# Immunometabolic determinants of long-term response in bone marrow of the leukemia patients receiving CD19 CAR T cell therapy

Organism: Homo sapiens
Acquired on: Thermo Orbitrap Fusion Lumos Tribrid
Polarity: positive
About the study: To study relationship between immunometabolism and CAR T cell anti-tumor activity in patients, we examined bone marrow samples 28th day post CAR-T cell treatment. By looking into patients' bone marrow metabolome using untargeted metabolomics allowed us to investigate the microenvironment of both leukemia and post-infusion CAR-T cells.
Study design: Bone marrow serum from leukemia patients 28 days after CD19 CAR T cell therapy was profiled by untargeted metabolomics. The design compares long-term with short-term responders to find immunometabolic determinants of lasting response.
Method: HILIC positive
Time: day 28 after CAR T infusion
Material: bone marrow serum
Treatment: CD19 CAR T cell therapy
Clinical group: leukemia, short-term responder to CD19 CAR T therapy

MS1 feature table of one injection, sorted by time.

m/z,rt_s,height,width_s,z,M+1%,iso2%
83.0603,49,1.9e6,16,-,-,-
271.0601,49,1.5e6,2,-,-,-
285.0430,49,1.2e6,2,-,-,-
300.1596,49,7.4e5,2,-,-,-
190.0863,49,2.9e5,3,-,-,-
233.0119,49,1.9e5,4,-,-,-
274.1437,50,1.1e6,2,-,-,-
176.0707,50,9.3e5,2,-,-,-
163.0389,50,3.4e5,2,-,-,-
242.9959,50,2.2e5,2,-,-,-
492.3234,50,1.7e6,2,1,32,-
182.1176,50,1.0e6,4,-,-,-
262.0747,50,7.5e5,2,-,-,-
151.0754,50,2.2e5,6,-,-,-
232.0062,50,2.1e5,4,-,-,-
259.0293,50,1.8e5,3,-,-,-
414.1000,51,1.3e6,2,-,-,-
397.0734,51,8.7e5,2,-,-,-
144.9822,51,6.8e5,53,-,-,-
146.9803,51,3.6e5,11,-,-,-
268.9985,51,3.5e5,6,-,-,-
218.9700,51,3.1e5,2,-,-,-
261.1309,51,2.2e5,5,-,-,-
400.0843,52,1.3e6,3,-,-,-
383.0577,52,9.5e5,2,-,-,-
102.1277,52,7.6e5,54,-,-,-
255.0652,52,1.0e6,2,-,-,-
610.1840,52,1.0e6,3,1,46,40
684.2024,52,3.5e5,2,1,69,-
680.4798,53,1.4e6,2,1,47,-
634.5403,53,6.2e5,3,-,-,-
536.1652,53,5.9e5,2,1,43,-
365.3200,53,4.8e5,2,1,35,-
335.2582,53,4.2e5,3,-,-,-
138.0913,53,3.6e5,57,-,-,-
599.5034,53,3.0e5,2,-,-,-
636.5552,53,3.0e5,3,-,-,-
601.5192,53,2.3e5,3,-,-,-
776.2317,53,2.1e5,2,-,-,-
124.0869,53,1.6e6,18,-,-,-
554.1759,53,1.2e6,2,1,44,30
248.0590,53,1.1e6,3,-,-,-
637.3053,53,9.8e5,3,-,-,-
628.1948,53,9.8e5,2,-,-,-
473.3177,53,9.3e5,2,-,-,-
654.3320,53,7.8e5,2,1,30,-
445.1203,53,7.1e5,2,1,31,-
126.0549,53,4.7e5,3,-,-,-
617.5135,53,4.3e5,2,-,-,-
394.1319,53,4.0e5,2,-,-,-
427.2650,53,3.9e5,2,-,-,-
308.0259,53,3.7e5,3,-,-,-
615.4977,53,3.3e5,3,-,-,-
429.0890,53,3.3e5,3,-,-,-
322.0777,53,2.5e5,2,-,-,-
428.1717,53,1.8e5,5,-,-,-
311.2583,53,1.7e5,4,-,-,-
447.3832,54,1.4e6,3,1,31,-
223.0638,54,1.3e6,3,-,-,-
332.8718,54,7.7e5,2,-,-,-
297.0826,54,6.3e5,2,-,-,-
484.2538,54,6.2e5,56,-,-,-
498.8042,54,5.3e5,2,2,54,-
281.0512,54,4.6e5,2,-,-,-
299.0618,54,4.5e5,3,-,-,-
565.4033,54,4.5e5,2,-,-,-
366.3730,54,4.2e5,3,-,-,-
416.2644,54,3.3e5,56,-,-,-
550.4150,54,3.1e5,2,-,-,-
432.3556,54,2.8e5,5,-,-,-
566.4107,54,1.4e6,3,1,52,-
416.3649,54,7.9e5,3,-,-,-
460.2035,54,5.4e5,58,-,-,-
230.0120,54,1.9e5,3,-,-,-
445.3678,55,1.8e6,4,1,46,-
357.2146,55,9.6e5,2,2,39,-
236.2010,55,6.2e5,2,-,-,-
490.3708,55,6.2e5,2,-,-,-
296.2950,55,4.7e5,2,-,-,-
674.4620,55,3.4e5,2,-,-,-
549.4098,55,3.4e5,4,-,-,-
713.4218,55,3.3e5,2,-,-,-
163.0754,55,3.0e5,5,-,-,-
453.3202,55,2.9e5,3,-,-,-
583.4138,55,2.7e5,2,-,-,-
330.2640,55,2.5e5,5,-,-,-
165.0910,56,1.1e6,4,-,-,-
427.3571,56,9.5e5,3,-,-,-
428.3628,56,5.3e5,3,-,-,-
98.9842,56,2.0e5,3,-,-,-
551.4247,56,1.5e6,2,1,37,-
285.2214,56,1.1e6,2,-,-,-
303.2322,56,7.4e5,2,-,-,-
476.3619,56,4.5e5,2,-,-,-
321.2426,56,4.5e5,2,-,-,-
648.6286,56,4.1e5,2,-,-,-
331.2631,56,3.8e5,3,-,-,-
191.1432,56,3.4e5,5,-,-,-
584.4212,56,3.3e5,3,-,-,-
381.3150,56,3.3e5,3,-,-,-
